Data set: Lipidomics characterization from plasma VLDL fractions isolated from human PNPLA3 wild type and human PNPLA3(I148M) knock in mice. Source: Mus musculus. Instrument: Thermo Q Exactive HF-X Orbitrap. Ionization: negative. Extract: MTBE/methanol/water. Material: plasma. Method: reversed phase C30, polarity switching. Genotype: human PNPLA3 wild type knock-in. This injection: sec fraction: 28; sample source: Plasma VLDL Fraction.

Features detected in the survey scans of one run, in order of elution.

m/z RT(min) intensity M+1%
204.957 27.50 8.8e4 -
273.034 27.51 1.5e5 -
246.853 27.51 7.7e4 -
248.901 27.53 3.4e5 -
249.008 27.53 9.4e4 -
249.042 27.54 2.5e5 -
248.944 27.59 1.2e5 -
249.049 27.64 2.6e5 -
249.002 27.79 1.3e5 -
224.818 27.83 8.7e4 -
248.898 27.86 3.3e5 -
248.905 27.91 3.3e5 -
209.926 28.06 1.1e5 -
249.042 28.08 3.4e5 -
248.945 28.30 1.6e5 -
248.906 28.41 2.1e5 -
248.938 28.42 1.1e5 -
224.818 28.56 8.8e4 -
502.904 28.56 7.4e4 -
248.949 28.60 1.2e5 -
248.905 28.84 3.1e5 -
